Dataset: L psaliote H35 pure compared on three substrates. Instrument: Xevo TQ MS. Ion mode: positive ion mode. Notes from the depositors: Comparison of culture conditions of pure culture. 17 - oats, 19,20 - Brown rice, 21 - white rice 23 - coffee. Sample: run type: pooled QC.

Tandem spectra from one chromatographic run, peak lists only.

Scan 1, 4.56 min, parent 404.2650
{"x": [280.2636, 298.2728, 299.2753, 308.2552, 326.2695, 327.2726, 344.2795, 345.2819, 371.0721, 404.2591], "ab": [280, 375, 78, 70, 778, 142, 999, 219, 83, 594]}

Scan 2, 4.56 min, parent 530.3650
{"x": [184.0729, 346.1293, 465.2388, 476.3470, 494.3604, 495.3639, 512.3685, 513.3756, 514.2489, 515.2840], "ab": [165, 406, 222, 181, 917, 244, 999, 284, 216, 132]}

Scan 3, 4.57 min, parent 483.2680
{"x": [203.0504, 388.1663, 388.1844, 389.1747, 399.1406, 423.1608, 465.2338, 466.1786, 466.2224, 468.3449], "ab": [761, 970, 542, 361, 453, 334, 511, 345, 999, 328]}

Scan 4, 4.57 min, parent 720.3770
{"x": [215.0687, 236.1506, 288.1200, 577.1694, 604.2581, 688.3296, 688.3546, 691.3448, 702.2108, 702.3574], "ab": [128, 999, 130, 133, 128, 199, 419, 153, 148, 270]}

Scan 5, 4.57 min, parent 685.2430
{"x": [345.2488, 539.2985, 635.1929, 652.3954, 653.2115, 653.2494, 653.3949, 654.2092, 667.2236, 668.2928], "ab": [427, 562, 518, 999, 667, 399, 342, 557, 370, 355]}

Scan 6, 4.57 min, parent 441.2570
{"x": [398.1161, 401.1502, 402.2216, 412.2572, 423.2494, 423.2879, 424.3011, 425.3041, 426.1588, 427.1611], "ab": [400, 586, 416, 497, 417, 999, 618, 707, 453, 422]}

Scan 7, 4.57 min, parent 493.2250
{"x": [236.1496, 251.1147, 269.1237, 279.1134, 280.1189, 297.1234, 348.1711, 349.1711, 430.1721, 478.3506], "ab": [274, 340, 80, 824, 203, 119, 999, 226, 120, 310]}

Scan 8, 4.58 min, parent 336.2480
{"x": [194.0798, 276.9644, 278.0885, 279.1843, 293.1295, 295.1480, 296.1446, 306.1104, 322.0886, 322.1535], "ab": [383, 572, 501, 380, 418, 426, 999, 386, 613, 696]}

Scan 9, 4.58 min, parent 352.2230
{"x": [212.1077, 252.1407, 266.1516, 266.1956, 294.1855, 295.1824, 295.1950, 305.1275, 306.1307, 312.1207], "ab": [92, 122, 307, 119, 999, 112, 121, 218, 102, 428]}

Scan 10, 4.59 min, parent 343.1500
{"x": [267.1377, 275.1442, 293.1540, 302.2483, 306.2802, 311.1635, 312.2876, 324.2888, 325.1819, 325.2939], "ab": [207, 210, 999, 362, 303, 560, 430, 705, 209, 207]}

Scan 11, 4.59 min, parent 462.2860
{"x": [189.0881, 190.1415, 236.1482, 303.2258, 348.2233, 349.2308, 350.2208, 350.2386, 422.1783, 443.3115], "ab": [81, 145, 124, 309, 139, 999, 88, 99, 93, 109]}

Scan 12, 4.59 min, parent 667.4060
{"x": [290.1369, 342.2642, 345.2536, 346.2580, 360.2735, 536.2856, 650.1766, 650.3755, 651.2512, 667.4123], "ab": [351, 237, 999, 251, 283, 509, 287, 351, 250, 965]}

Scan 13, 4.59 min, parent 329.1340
{"x": [181.1353, 249.0224, 285.1930, 287.0692, 288.1650, 293.1507, 311.0864, 311.1366, 311.1683, 329.1357], "ab": [369, 305, 354, 264, 225, 370, 468, 312, 224, 999]}

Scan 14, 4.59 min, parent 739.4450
{"x": [135.0457, 154.0863, 180.0641, 288.1235, 296.2594, 342.2657, 384.2735, 402.2897, 689.4034, 707.4100], "ab": [312, 256, 305, 728, 335, 537, 999, 257, 636, 609]}

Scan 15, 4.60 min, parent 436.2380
{"x": [209.1262, 378.1343, 379.2617, 397.2325, 406.1292, 407.1312, 418.1604, 419.2583, 421.2761, 428.7635], "ab": [147, 489, 230, 185, 999, 495, 197, 185, 588, 343]}

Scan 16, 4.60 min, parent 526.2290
{"x": [154.0918, 175.1185, 342.0945, 411.1286, 411.1514, 412.1561, 484.3079, 510.1589, 510.2069, 510.2527], "ab": [487, 604, 564, 604, 999, 797, 858, 519, 592, 485]}

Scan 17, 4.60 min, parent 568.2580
{"x": [245.0652, 289.0535, 381.1463, 382.1516, 494.2307, 525.3033, 526.3080, 550.1664, 553.2787, 568.2647], "ab": [181, 473, 298, 113, 237, 332, 110, 170, 128, 999]}

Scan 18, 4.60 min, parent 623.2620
{"x": [338.1384, 364.1552, 427.0843, 448.1792, 466.1805, 508.1880, 565.2471, 605.2416, 606.1473, 623.2577], "ab": [548, 515, 999, 456, 475, 932, 500, 637, 466, 760]}

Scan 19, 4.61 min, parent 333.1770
{"x": [189.1005, 203.1170, 204.1383, 231.1108, 232.1179, 263.1394, 264.1419, 273.1961, 301.1915, 302.1929], "ab": [155, 101, 86, 151, 75, 999, 209, 365, 492, 146]}

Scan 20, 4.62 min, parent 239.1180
{"x": [157.1027, 183.1256, 197.1002, 199.0993, 201.0537, 201.0976, 211.1450, 212.1193, 222.0983, 224.0674], "ab": [723, 754, 720, 916, 999, 792, 848, 799, 770, 696]}

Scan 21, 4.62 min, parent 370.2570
{"x": [252.1218, 280.1172, 308.2916, 324.2908, 326.3033, 330.1638, 331.1755, 333.1518, 352.1106, 354.2993], "ab": [454, 402, 631, 999, 369, 513, 555, 379, 359, 435]}

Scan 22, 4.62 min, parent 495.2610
{"x": [149.1327, 316.2372, 335.1676, 338.1475, 372.2354, 373.2372, 374.2307, 448.2662, 476.2669, 477.2653], "ab": [190, 318, 171, 173, 244, 888, 260, 200, 999, 706]}

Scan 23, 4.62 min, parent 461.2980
{"x": [120.0805, 206.1042, 320.1834, 368.2001, 401.2787, 428.2409, 442.3072, 443.2957, 444.1744, 444.3314], "ab": [304, 537, 612, 423, 351, 727, 505, 999, 322, 512]}

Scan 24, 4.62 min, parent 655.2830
{"x": [243.1029, 338.1373, 356.1472, 382.1597, 448.1780, 466.1850, 623.2476, 625.1862, 637.2668, 638.2584], "ab": [376, 996, 531, 697, 999, 925, 508, 470, 597, 405]}

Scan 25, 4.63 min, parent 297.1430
{"x": [195.0542, 196.0603, 251.1179, 252.1191, 269.1281, 279.1131, 279.1728, 280.1135, 280.2621, 281.1528], "ab": [507, 148, 999, 199, 210, 919, 496, 173, 287, 147]}

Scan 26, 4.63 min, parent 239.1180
{"x": [161.1019, 185.0635, 193.0985, 195.1173, 197.1288, 199.0166, 213.1316, 224.1124, 225.0900, 239.1202], "ab": [130, 183, 103, 120, 214, 94, 99, 124, 123, 999]}

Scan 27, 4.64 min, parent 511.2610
{"x": [162.0215, 365.2146, 372.2340, 475.2602, 476.2637, 493.2708, 494.2629, 494.2866, 495.2721, 511.2638], "ab": [210, 190, 236, 934, 403, 898, 150, 182, 167, 999]}

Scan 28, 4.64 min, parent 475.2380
{"x": [253.1948, 358.1219, 365.2029, 372.2397, 431.1946, 433.1964, 434.1953, 447.2603, 457.2671, 458.3113], "ab": [604, 273, 999, 392, 340, 556, 288, 639, 343, 284]}

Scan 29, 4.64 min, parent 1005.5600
{"x": [96.0440, 610.2254, 617.6314, 663.3014, 711.2040, 973.4489, 987.4728, 989.4819, 1003.5052, 1003.5570], "ab": [715, 711, 711, 893, 742, 788, 999, 838, 701, 752]}

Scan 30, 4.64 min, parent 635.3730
{"x": [157.1032, 253.1953, 254.2017, 475.2657, 493.2806, 617.3700, 618.3738, 619.3289, 619.3681, 635.3665], "ab": [213, 999, 206, 439, 263, 814, 326, 332, 214, 356]}
